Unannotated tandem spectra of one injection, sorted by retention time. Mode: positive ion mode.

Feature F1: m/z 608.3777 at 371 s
{"peakList": [[133.0850,100],[89.0582,95],[608.3749,82],[177.1106,55],[221.1372,36],[606.7199,29],[121.0632,26],[247.2034,22],[165.0912,21],[601.3779,21]]}

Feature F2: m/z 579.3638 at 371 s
{"peakList": [[89.0584,100],[133.0847,90],[177.1096,64],[85.0996,31],[121.0626,28],[127.1458,23],[577.3727,22],[291.2294,22],[247.2059,22],[221.1398,21]]}

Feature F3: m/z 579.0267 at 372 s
{"peakList": [[89.0587,100],[133.0850,99],[177.1110,83],[579.0234,48],[221.1382,37],[85.0995,33],[247.2039,31],[291.2272,30],[121.0642,29],[165.0897,26]]}

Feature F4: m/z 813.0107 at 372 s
{"peakList": [[813.0120,100],[810.5372,62],[811.0370,50],[133.0835,36],[291.2296,29],[177.1107,27],[89.0579,27],[247.2014,13],[87.0418,11],[221.1384,10]]}

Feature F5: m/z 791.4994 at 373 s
{"peakList": [[789.0228,100],[791.5007,99],[788.5229,85],[89.0585,71],[133.0847,54],[291.2289,48],[789.5241,45],[177.1105,38],[247.2038,38],[144.0748,18]]}

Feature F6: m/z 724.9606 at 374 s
{"peakList": [[724.9597,100],[722.4799,46],[722.9836,37],[133.0844,34],[177.1108,21],[89.0585,20],[713.9708,11],[291.2294,11],[247.2039,10],[716.4448,9]]}

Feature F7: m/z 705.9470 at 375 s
{"peakList": [[702.9467,100],[703.4469,89],[703.9512,50],[133.0844,39],[89.0586,31],[177.1114,22],[221.1375,19],[247.2049,14],[291.2289,12],[243.1515,10]]}

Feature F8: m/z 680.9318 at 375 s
{"peakList": [[680.9316,100],[678.4550,42],[133.0843,29],[678.9594,28],[177.1105,21],[89.0581,17],[669.9418,16],[221.1369,14],[672.4191,13],[291.2319,12]]}

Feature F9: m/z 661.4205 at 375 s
{"peakList": [[658.9186,100],[659.4217,66],[89.0585,40],[133.0836,40],[177.1110,22],[650.4072,16],[291.2300,16],[247.2043,15],[650.9092,15],[221.1370,13]]}

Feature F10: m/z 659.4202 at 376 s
{"peakList": [[659.4206,100],[133.0840,59],[656.4445,52],[656.9434,41],[89.0584,41],[177.1111,39],[650.4029,26],[221.1377,26],[247.2049,26],[291.2301,23]]}

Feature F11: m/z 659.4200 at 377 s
{"peakList": [[659.4203,100],[656.4415,60],[133.0844,54],[89.0585,40],[247.2044,34],[656.9434,34],[227.1990,31],[177.1100,30],[291.2295,29],[650.4047,18]]}

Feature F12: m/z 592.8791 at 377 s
{"peakList": [[592.8792,100],[133.0849,82],[89.0583,51],[177.1104,46],[247.2052,39],[291.2308,35],[584.3630,29],[590.9026,26],[590.4005,23],[221.1353,22]]}

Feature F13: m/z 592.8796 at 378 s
{"peakList": [[592.8812,100],[133.0840,50],[89.0583,45],[177.1111,30],[584.3666,29],[590.4041,25],[291.2317,23],[590.9038,18],[584.8681,17],[121.0643,16]]}

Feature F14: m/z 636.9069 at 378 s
{"peakList": [[636.9065,100],[133.0843,51],[634.4293,31],[89.0584,31],[247.2049,24],[634.9279,23],[177.1108,21],[628.3989,20],[291.2298,16],[85.0999,15]]}

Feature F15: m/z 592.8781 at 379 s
{"peakList": [[592.8816,100],[133.0836,47],[247.2056,34],[177.1093,28],[89.0584,25],[584.8668,24],[584.3700,20],[121.0643,18],[291.2315,15],[581.8891,15]]}

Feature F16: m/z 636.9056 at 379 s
{"peakList": [[636.9070,100],[133.0839,55],[89.0583,50],[177.1116,40],[634.4332,38],[628.3927,27],[634.9318,25],[247.2022,20],[121.0642,20],[291.2308,20]]}

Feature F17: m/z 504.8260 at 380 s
{"peakList": [[133.0831,100],[89.0590,98],[121.0635,63],[291.2310,40],[85.0995,40],[177.1133,37],[504.8260,37],[433.2408,36],[232.1280,28],[433.7495,26]]}

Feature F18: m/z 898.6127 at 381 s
{"peakList": [[898.6169,100],[133.0853,20],[291.2296,18],[89.0578,18],[247.2051,11],[191.0911,7],[895.5061,6],[896.4921,6],[87.0424,5],[177.1130,5]]}

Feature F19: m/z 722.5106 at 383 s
{"peakList": [[722.5057,100],[133.0839,15],[705.4745,12],[291.2290,11],[247.2020,11],[89.0582,11],[719.4944,10],[177.1103,8],[663.3754,6],[665.3558,6]]}

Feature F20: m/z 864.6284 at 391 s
{"peakList": [[864.6305,100],[133.0852,26],[89.0583,17],[847.6012,8],[169.1962,6],[177.1110,6],[213.2227,5],[257.2466,4],[301.2672,4],[848.6074,3]]}

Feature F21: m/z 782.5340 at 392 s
{"peakList": [[782.5341,100],[778.5843,4],[780.5426,2],[779.6018,2],[89.0585,1]]}

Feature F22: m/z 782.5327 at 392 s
{"peakList": [[782.5329,100],[778.5818,4],[779.5779,3],[780.5730,2],[721.3824,1],[780.4982,1]]}

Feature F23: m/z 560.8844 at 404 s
{"peakList": [[560.8802,100],[133.0843,47],[552.3646,45],[177.1094,45],[559.3788,39],[89.0579,39],[144.0756,36],[549.8898,36],[558.4022,33],[319.2574,31]]}

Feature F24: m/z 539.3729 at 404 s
{"peakList": [[89.0594,100],[177.1127,80],[133.0852,77],[254.1406,57],[333.1924,48],[537.2427,47],[155.0972,42],[539.3747,41],[527.8657,40],[530.3555,36]]}

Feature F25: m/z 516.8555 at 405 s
{"peakList": [[89.0590,100],[516.8557,91],[177.1100,79],[133.0842,41],[175.0961,40],[232.1263,39],[506.3785,35],[417.2435,34],[508.3398,32],[315.2877,31]]}

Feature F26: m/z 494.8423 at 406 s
{"peakList": [[89.0581,100],[177.1105,73],[133.0839,69],[375.2482,67],[486.3347,59],[493.3119,51],[435.2693,48],[483.8557,40],[486.8322,33],[155.0951,32]]}

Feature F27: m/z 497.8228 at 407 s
{"peakList": [[495.2907,100],[497.8229,61],[89.0589,42],[133.0847,28],[496.2971,15],[232.1269,14],[435.2753,14],[486.3336,14],[375.2472,14],[486.8325,14]]}

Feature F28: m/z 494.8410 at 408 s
{"peakList": [[89.0585,100],[133.0850,76],[486.3293,44],[435.2710,44],[177.1111,42],[166.0885,41],[395.2249,35],[144.0760,33],[493.3120,31],[188.1006,23]]}

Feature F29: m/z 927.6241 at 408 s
{"peakList": [[927.6270,100],[925.4756,48],[923.6702,16],[924.5023,11],[923.4938,9],[924.6768,9],[133.0848,9],[865.4694,6],[565.3545,6],[745.4131,4]]}

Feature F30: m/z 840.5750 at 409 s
{"peakList": [[840.5750,100],[837.4584,14],[779.4299,10],[838.4611,8],[719.3972,7],[89.0581,6],[836.6263,5],[780.4280,4],[599.3468,4],[837.6285,4]]}

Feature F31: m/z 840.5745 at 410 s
{"peakList": [[840.5742,100],[837.4606,10],[836.6296,8],[599.3595,5],[780.4253,4],[779.4390,4],[838.4630,4],[837.6190,3],[255.2252,3],[719.4026,2]]}

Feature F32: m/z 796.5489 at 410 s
{"peakList": [[796.5510,100],[792.5945,4],[793.5972,3],[793.4877,3],[794.5076,2],[255.2312,2],[794.5522,2],[793.4488,2]]}

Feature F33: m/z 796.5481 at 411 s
{"peakList": [[796.5494,100],[792.5952,4],[255.2274,2],[793.4933,2],[793.5427,2],[793.5903,1],[794.4939,1]]}

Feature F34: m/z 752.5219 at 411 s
{"peakList": [[752.5217,100],[693.3858,5],[573.3380,3],[255.2305,3],[749.5706,2],[513.3196,2],[633.3624,2],[750.4718,2],[748.5695,2],[749.4716,2]]}

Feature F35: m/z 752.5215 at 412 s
{"peakList": [[752.5219,100],[693.3817,4],[255.2304,4],[89.0585,4],[749.4586,3],[573.3384,2],[133.0851,2],[750.5132,2],[633.3654,2],[750.4703,2]]}

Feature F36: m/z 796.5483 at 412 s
{"peakList": [[796.5498,100],[792.5895,6],[793.4906,3],[735.4957,3],[794.5433,2],[255.2298,2],[793.6059,2],[89.0585,2],[177.1094,2],[794.4952,2]]}

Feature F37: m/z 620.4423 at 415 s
{"peakList": [[620.4437,100],[540.0062,15],[558.0174,9],[393.9700,8],[477.9858,7],[331.9539,7],[475.9938,7],[289.9421,6],[413.9752,6],[269.9342,6]]}

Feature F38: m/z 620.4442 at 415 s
{"peakList": [[620.4442,100],[540.0031,14],[413.9777,6],[331.9523,6],[245.9361,6],[475.9961,6],[289.9413,5],[393.9691,5],[558.0191,5],[269.9361,5]]}

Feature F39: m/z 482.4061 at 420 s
{"peakList": [[465.3758,100],[482.4035,38],[89.0590,29],[283.1726,24],[133.0840,24],[466.3825,22],[177.1121,15],[271.2586,5],[315.2881,4],[85.0985,4]]}

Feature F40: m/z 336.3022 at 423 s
{"peakList": [[336.3006,100],[268.3027,25],[87.0453,8],[109.1000,7],[139.0536,7],[139.0722,6],[231.1374,6],[123.1199,5],[218.9184,5],[89.0588,5]]}

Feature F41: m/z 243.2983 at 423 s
{"peakList": [[85.0995,100],[125.0915,17],[113.1321,13]]}

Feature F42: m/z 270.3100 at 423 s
{"peakList": [[270.3134,100],[229.2120,14],[138.9992,10],[251.1952,8],[176.0686,7],[159.1049,7],[81.0704,5]]}

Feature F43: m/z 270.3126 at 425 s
{"peakList": [[270.3151,100],[84.0836,14],[188.9260,13],[85.1012,7],[107.0835,7]]}

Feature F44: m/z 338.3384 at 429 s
{"peakList": [[336.3001,100],[97.0638,11],[254.2812,11],[268.3029,10],[214.1680,9],[322.3152,9],[309.3129,8],[123.1171,7],[250.1359,7],[124.0512,7]]}

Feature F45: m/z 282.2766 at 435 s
{"peakList": [[282.2773,100],[97.0993,18],[252.1263,14],[265.2523,14],[83.0847,13],[247.2442,13],[266.2515,11],[114.0898,8],[225.2141,8],[93.0742,7]]}

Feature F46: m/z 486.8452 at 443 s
{"peakList": [[89.0583,100],[133.0829,82],[283.2585,51],[177.1081,47],[188.1042,41],[83.0842,33],[475.8510,29],[232.1273,28],[478.3358,28],[362.2302,27]]}

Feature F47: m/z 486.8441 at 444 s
{"peakList": [[133.0836,100],[478.3311,70],[362.2254,56],[89.0580,49],[373.2144,46],[199.1249,39],[475.8520,38],[373.7152,36],[177.1117,33],[254.1375,33]]}

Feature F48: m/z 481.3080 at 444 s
{"peakList": [[481.3053,100],[283.2611,39],[133.0853,16],[89.0592,10],[284.2658,10],[479.3930,7],[479.3325,7],[177.1149,6],[443.3479,5],[221.1368,5]]}

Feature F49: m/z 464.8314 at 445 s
{"peakList": [[89.0598,100],[133.0815,69],[351.1987,56],[456.3206,55],[210.1199,34],[333.1808,33],[329.1911,32],[340.2144,31],[144.0787,30],[124.0814,29]]}

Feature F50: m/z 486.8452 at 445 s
{"peakList": [[89.0582,100],[478.3307,73],[133.0846,45],[177.1118,36],[166.0887,35],[243.1525,30],[373.2177,30],[374.2147,28],[232.1261,22],[478.8409,21]]}

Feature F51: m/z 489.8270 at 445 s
{"peakList": [[489.8260,100],[133.0834,34],[478.8376,28],[283.2624,26],[89.0612,24],[486.8412,21],[166.0916,17],[177.1106,16],[373.2063,16],[155.0974,14]]}

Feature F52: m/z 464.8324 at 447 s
{"peakList": [[133.0847,100],[89.0572,84],[427.3504,55],[351.1985,52],[166.0855,50],[177.1136,44],[421.2435,38],[456.3157,38],[199.1253,37],[80.0525,36]]}

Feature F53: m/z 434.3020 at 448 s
{"peakList": [[98.9829,100],[283.2622,19],[95.0824,13],[174.1437,12],[306.2005,11],[135.1164,11],[177.1077,11],[83.0840,10],[172.9906,10],[199.1288,10]]}

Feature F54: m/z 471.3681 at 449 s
{"peakList": [[469.3464,100],[205.0939,97],[469.3070,94],[188.0689,89],[109.0983,67],[255.2153,55],[303.1449,52],[415.8579,52],[119.0855,50],[432.3706,50]]}

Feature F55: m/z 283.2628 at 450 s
{"peakList": [[283.2604,100],[109.0977,11],[241.2701,8],[125.1324,7],[252.1271,7],[123.0509,6],[242.2689,5],[219.0998,3],[247.2439,3]]}

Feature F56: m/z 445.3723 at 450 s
{"peakList": [[283.2613,100],[284.2574,16],[443.3399,7],[427.3624,7],[80.0532,7],[336.3307,7],[425.2771,7],[103.0380,6],[258.0927,6],[315.2602,6]]}

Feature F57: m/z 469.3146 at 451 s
{"peakList": [[469.3138,100],[449.3769,3],[196.1340,2],[467.3163,2],[466.5488,2],[159.0918,2],[466.7212,2],[87.0410,2],[466.3582,2],[133.0883,1]]}

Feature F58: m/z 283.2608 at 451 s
{"peakList": [[283.2622,100],[177.1672,5],[81.0694,3],[234.0965,3],[237.2106,3],[242.2512,3],[203.8811,3],[240.0191,3],[240.2694,2]]}

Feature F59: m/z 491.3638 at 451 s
{"peakList": [[283.2628,100],[284.2684,18],[89.0570,12],[103.0370,8],[401.2448,7],[133.0857,7],[236.8028,6],[129.1404,5],[309.2747,5],[169.1994,5]]}

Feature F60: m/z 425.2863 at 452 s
{"peakList": [[425.2907,100],[165.0882,11],[97.0988,7],[423.2799,6],[215.1385,5],[406.7824,5],[146.1048,5],[163.1081,5],[199.1635,5],[221.1317,5]]}

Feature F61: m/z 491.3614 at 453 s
{"peakList": [[283.2615,100],[284.2700,23],[89.0591,8],[145.1196,7],[133.0859,5],[84.9349,4],[148.0882,4],[399.2775,4],[194.1137,4],[95.0847,4]]}

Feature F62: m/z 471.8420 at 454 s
{"peakList": [[469.3121,100],[470.3159,26],[177.1128,7],[470.2585,5],[89.0580,4],[352.8078,4],[351.2010,4],[469.2213,4],[463.3263,4],[166.0903,3]]}

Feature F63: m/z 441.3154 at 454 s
{"peakList": [[441.3176,100],[438.4967,12],[439.5100,11],[187.1406,9],[251.1096,8],[395.8275,8],[309.1969,7],[303.2000,7],[399.3611,7],[439.2920,6]]}

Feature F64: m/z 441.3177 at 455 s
{"peakList": [[441.3169,100],[86.0906,6],[165.1287,5],[187.1492,5],[439.5049,5],[107.0831,5],[95.0840,4],[165.1652,4],[439.2571,4],[175.1340,4]]}

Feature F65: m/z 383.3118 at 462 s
{"peakList": [[383.3123,100],[338.3410,20],[339.3529,3],[83.0829,2],[100.0757,2],[303.3004,2],[234.2240,1],[125.0868,1],[135.0509,1],[111.1140,1]]}

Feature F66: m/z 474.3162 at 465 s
{"peakList": [[474.3167,100],[309.2769,43],[472.3644,28],[471.3699,28],[472.3203,25],[471.3254,23],[210.1118,21],[133.0811,15],[460.3214,14],[344.7434,13]]}

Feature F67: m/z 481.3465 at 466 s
{"peakList": [[481.3487,100],[463.4032,7],[281.3007,5],[435.3358,4],[465.3783,4],[360.6912,4],[419.2403,4],[173.1224,3],[188.0648,3],[339.2763,3]]}

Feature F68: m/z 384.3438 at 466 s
{"peakList": [[338.3439,100],[111.1120,22],[339.3406,21],[85.0999,20],[303.3039,19],[366.3243,15],[89.0567,13],[142.1192,13],[151.1503,13],[221.0799,13]]}

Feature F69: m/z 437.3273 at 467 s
{"peakList": [[98.9825,100],[437.3239,32],[267.1698,7],[116.9945,6],[360.6826,4],[270.3148,4],[83.0858,4],[203.1255,3],[89.0573,3],[288.2721,3]]}

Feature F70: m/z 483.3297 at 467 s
{"peakList": [[481.3504,100],[483.3309,44],[464.4068,9],[253.1245,7],[144.1088,7],[220.1327,7],[267.1377,5],[87.0426,5],[205.0957,5],[182.1961,5]]}

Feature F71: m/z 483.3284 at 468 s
{"peakList": [[481.3474,100],[483.3241,11],[480.4221,11],[435.3629,8],[230.1990,7],[313.2701,7],[200.9674,6],[234.1463,6],[316.2856,6],[173.1290,5]]}

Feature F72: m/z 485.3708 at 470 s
{"peakList": [[485.3762,100],[483.3300,45],[483.3947,16],[286.2154,14],[228.2331,12],[482.3993,11],[482.3208,11],[313.2746,9],[85.0983,9],[133.0987,8]]}

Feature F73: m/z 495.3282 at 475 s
{"peakList": [[495.3211,100],[311.2917,56],[133.0840,16],[177.1096,15],[312.2946,13],[89.0562,10],[199.1213,5],[87.0438,3],[493.3423,3],[103.0719,3]]}

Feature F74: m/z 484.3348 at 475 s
{"peakList": [[311.2927,100],[312.2985,25],[481.2787,15],[89.0560,14],[221.1384,13],[365.2618,13],[305.1562,12],[133.0898,11],[155.1041,11],[482.5520,11]]}

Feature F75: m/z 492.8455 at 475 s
{"peakList": [[311.2928,100],[312.2941,78],[297.2749,60],[133.0829,42],[89.0576,41],[298.2719,17],[283.2210,17],[199.1377,15],[283.7215,15],[95.0805,13]]}

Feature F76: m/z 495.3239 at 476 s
{"peakList": [[495.3234,100],[311.2921,51],[89.0583,11],[133.0841,10],[312.2962,9],[177.1092,7],[267.2669,5],[124.0804,3],[493.3515,3],[221.1364,3]]}

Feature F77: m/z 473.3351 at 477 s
{"peakList": [[311.2938,100],[470.3505,30],[312.3005,29],[89.0580,25],[471.3281,25],[177.1147,21],[98.9817,18],[133.0837,17],[117.0885,14],[166.1334,12]]}

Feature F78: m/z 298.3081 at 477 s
{"peakList": [[256.2639,100],[257.2611,24],[238.2481,7],[102.0955,7],[280.2982,6],[116.1027,5],[207.2101,5],[282.2714,4],[281.2462,4],[98.0948,3]]}

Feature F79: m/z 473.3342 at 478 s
{"peakList": [[311.2949,100],[133.0849,45],[471.3226,35],[312.2946,33],[89.0572,19],[117.0819,16],[355.2308,14],[90.0632,12],[177.1174,12],[98.9836,10]]}

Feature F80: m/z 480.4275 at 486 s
{"peakList": [[480.4296,100],[89.0572,23],[463.4067,15],[295.2144,15],[257.2454,12],[407.3336,10],[311.2939,10],[213.2164,9],[239.1522,9],[145.1211,6]]}

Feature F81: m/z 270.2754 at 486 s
{"peakList": [[270.2761,100],[143.0863,12],[85.0980,9],[111.1150,9]]}

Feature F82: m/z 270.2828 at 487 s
{"peakList": [[97.1007,100],[127.1433,84],[141.1647,84],[149.0690,84],[253.1733,76]]}

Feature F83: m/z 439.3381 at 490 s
{"peakList": [[439.3367,100],[98.9823,4],[145.1156,2],[437.2329,2],[333.1785,2],[420.3719,2],[217.1576,1],[121.0626,1],[87.0419,1],[257.2326,1]]}

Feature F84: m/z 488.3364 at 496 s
{"peakList": [[488.3324,100],[89.0582,30],[133.0851,28],[155.0988,24],[177.1132,20],[485.3768,17],[477.3432,14],[351.7010,12],[146.0899,8],[124.0801,8]]}

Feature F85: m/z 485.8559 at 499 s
{"peakList": [[483.3570,100],[477.3508,63],[89.0619,50],[246.2008,46],[133.0820,36],[311.2617,35],[385.3765,33],[117.0832,31],[302.2574,30],[146.9187,29]]}

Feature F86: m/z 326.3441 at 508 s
{"peakList": [[284.2937,100],[326.3410,52],[285.2978,13],[286.3098,9],[267.2927,7],[81.0667,5],[251.9117,5],[84.0796,4],[271.2323,4],[282.3201,4]]}

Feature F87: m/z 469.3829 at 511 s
{"peakList": [[469.3888,100],[466.5325,48],[467.5391,47],[467.3101,10],[149.1331,8],[197.1328,8],[226.2205,7],[247.1588,7],[306.2680,7],[395.2014,6]]}

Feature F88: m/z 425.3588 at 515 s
{"peakList": [[425.3602,100],[173.1305,4],[175.1102,4],[87.0479,3],[86.0959,3],[137.0678,3],[366.0208,3],[139.1165,3],[135.1185,3],[113.0982,2]]}

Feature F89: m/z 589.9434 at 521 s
{"peakList": [[117.0904,100],[339.3265,79],[175.1330,62],[115.1105,60],[87.0422,38],[173.1531,29],[588.3864,28],[233.1793,26],[86.0591,25],[310.3026,25]]}

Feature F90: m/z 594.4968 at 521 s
{"peakList": [[339.3257,100],[340.3292,32],[577.4725,21],[594.4891,18],[310.3065,15],[117.0902,12],[311.2888,9],[87.0414,9],[309.3184,5],[591.4568,5]]}

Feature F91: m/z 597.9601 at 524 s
{"peakList": [[173.1526,100],[81.0302,57],[115.1105,54],[339.3246,52],[117.0909,39],[175.1305,30],[101.0959,21],[214.1543,21],[185.1288,17],[231.1909,17]]}

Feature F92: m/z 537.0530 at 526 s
{"peakList": [[282.2758,100],[198.9061,34],[175.1328,24],[281.2910,22],[535.3284,21],[117.0904,18],[299.2994,16],[186.1255,13],[226.9231,12],[355.0684,11]]}

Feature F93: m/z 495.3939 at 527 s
{"peakList": [[98.9827,100],[435.3656,27],[267.1711,23],[457.3403,10],[493.2314,6],[268.1653,4],[156.9866,4],[116.9929,4],[436.3513,3],[492.5550,3]]}

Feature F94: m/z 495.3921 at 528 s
{"peakList": [[98.9829,100],[267.1713,21],[435.3605,14],[116.9932,5],[457.3404,5],[436.3663,3],[121.0110,3],[99.0782,2]]}

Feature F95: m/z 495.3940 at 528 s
{"peakList": [[98.9825,100],[435.3622,23],[267.1677,23],[436.3586,6],[457.3426,5],[116.9948,4],[268.1773,3],[458.3309,3],[267.1008,3],[492.5472,3]]}

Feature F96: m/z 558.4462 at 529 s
{"peakList": [[124.0852,100],[244.1654,11],[555.4227,10],[175.1332,10],[556.3611,9],[233.1703,7],[87.0418,6],[239.9073,6],[81.0327,6],[117.0868,6]]}

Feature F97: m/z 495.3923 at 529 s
{"peakList": [[98.9828,100],[435.3611,29],[267.1702,24],[457.3455,7],[436.3584,7],[268.1745,4],[457.3137,3],[493.5542,3],[458.3458,2],[169.1930,2]]}

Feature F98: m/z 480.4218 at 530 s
{"peakList": [[98.9825,100],[264.2674,32],[464.4430,28],[436.3562,17],[267.1679,10],[435.3599,7],[265.2669,6],[465.4480,6],[87.0428,6],[268.1694,5]]}

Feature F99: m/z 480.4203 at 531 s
{"peakList": [[98.9827,100],[436.3655,16],[464.4499,16],[264.2693,10],[100.9865,9],[268.1765,8],[435.3526,8],[116.9945,6],[282.2772,4],[236.2332,4]]}

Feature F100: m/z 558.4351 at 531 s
{"peakList": [[124.0868,100],[186.1251,19],[117.0850,13],[125.0822,12],[233.1743,12],[98.9823,11],[244.1659,10],[81.0296,10],[555.4628,9],[556.3682,9]]}

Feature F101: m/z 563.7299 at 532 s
{"peakList": [[310.3094,100],[282.2755,70],[561.3282,55],[117.0902,33],[561.3805,32],[281.2936,22],[300.3031,16],[81.0308,15],[327.3352,15],[226.0733,14]]}

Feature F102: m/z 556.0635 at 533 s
{"peakList": [[124.0852,100],[117.0886,45],[175.1301,17],[554.4721,14],[98.9826,11],[255.1529,10],[264.2644,10],[186.1257,10],[87.0430,9],[176.1361,9]]}

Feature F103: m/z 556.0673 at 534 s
{"peakList": [[124.0858,100],[117.0905,22],[553.3490,20],[175.1283,18],[99.0789,16],[264.2697,12],[244.1650,11],[553.8615,11],[262.1956,10],[233.1658,10]]}

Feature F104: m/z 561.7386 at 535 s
{"peakList": [[124.0862,100],[310.3110,57],[282.2792,53],[559.3771,48],[117.0904,26],[215.1446,25],[81.0309,22],[283.2788,13],[244.1724,13],[125.0884,13]]}

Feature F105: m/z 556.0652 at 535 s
{"peakList": [[124.0857,100],[175.1300,25],[233.1757,22],[117.0890,20],[215.1404,17],[186.1229,13],[554.4352,12],[99.0796,11],[554.4708,10],[553.8586,9]]}

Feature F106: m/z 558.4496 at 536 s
{"peakList": [[124.0847,100],[125.0888,25],[186.1226,25],[175.1307,13],[98.9811,10],[215.1400,9],[117.0919,9],[81.0329,7],[540.2510,6],[555.4236,6]]}

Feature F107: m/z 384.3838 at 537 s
{"peakList": [[384.3860,100],[321.3100,9],[114.0921,8],[382.3961,8],[382.4419,7],[153.1600,7],[83.0844,6],[95.0825,5],[209.1851,5],[366.3578,5]]}

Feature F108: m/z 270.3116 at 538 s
{"peakList": [[226.2440,100],[149.0514,83],[115.8719,79],[251.1970,72]]}

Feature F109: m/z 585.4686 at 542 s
{"peakList": [[585.4683,100],[582.4051,27],[582.9095,13],[186.1245,8],[185.1146,6],[291.2210,5],[583.4549,5],[302.2123,5],[266.2822,5],[117.0908,5]]}

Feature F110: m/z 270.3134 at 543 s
{"peakList": [[270.3124,100],[85.1002,6],[141.1586,6],[83.0833,5],[115.0758,5],[226.2543,4]]}

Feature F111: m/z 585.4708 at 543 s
{"peakList": [[585.4700,100],[582.4023,31],[582.9033,22],[215.1432,12],[117.0902,10],[583.4145,10],[233.1740,9],[81.0275,9],[186.1210,7],[582.5453,7]]}

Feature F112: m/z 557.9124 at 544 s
{"peakList": [[124.0850,100],[555.4218,19],[557.9148,18],[117.0882,11],[125.0864,10],[515.3218,10],[327.2091,8],[475.2954,8],[264.2741,8],[435.3645,8]]}

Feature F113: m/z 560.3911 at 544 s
{"peakList": [[124.0858,100],[560.3876,38],[282.2786,36],[310.3118,30],[125.0878,15],[89.0565,14],[557.9131,14],[558.4243,10],[98.9836,9],[558.2691,8]]}

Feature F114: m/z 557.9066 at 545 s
{"peakList": [[124.0854,100],[556.3564,13],[557.9029,12],[193.9973,11],[125.0879,11],[515.3096,10],[80.0594,8],[117.0919,8],[203.1271,7],[88.0447,7]]}

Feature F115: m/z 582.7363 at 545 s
{"peakList": [[117.0884,100],[580.5112,49],[580.4273,44],[579.9241,37],[580.2594,33],[81.0313,29],[244.1654,28],[273.1884,28],[579.5452,27],[291.2173,25]]}

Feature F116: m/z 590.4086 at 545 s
{"peakList": [[587.5483,100],[588.5507,46],[588.3990,21],[310.3104,12],[175.1275,10],[177.1221,7],[215.1394,7],[587.3262,6],[582.7262,6],[186.1254,6]]}

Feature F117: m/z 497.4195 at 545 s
{"peakList": [[98.9831,100],[497.4185,33],[267.1679,26],[435.3602,14],[457.3404,13],[116.9961,8],[495.5627,6],[494.5527,5],[436.3557,5],[494.3988,3]]}

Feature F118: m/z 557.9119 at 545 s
{"peakList": [[124.0856,100],[125.0905,6],[539.2598,5],[279.6979,5],[556.3854,5],[515.3196,5],[503.3288,5],[190.8990,5],[128.0720,4],[293.2430,4]]}

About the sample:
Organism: Homo sapiens
Mass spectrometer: maXis impact HD
Preparation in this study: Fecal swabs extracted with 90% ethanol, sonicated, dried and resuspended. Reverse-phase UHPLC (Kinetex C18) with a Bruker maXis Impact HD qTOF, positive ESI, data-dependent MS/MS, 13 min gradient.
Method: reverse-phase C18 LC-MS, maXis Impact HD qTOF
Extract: 90% ethanol-water
Material: stool (fecal swab)
Data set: American Gut Phase 1 - Metabolomics
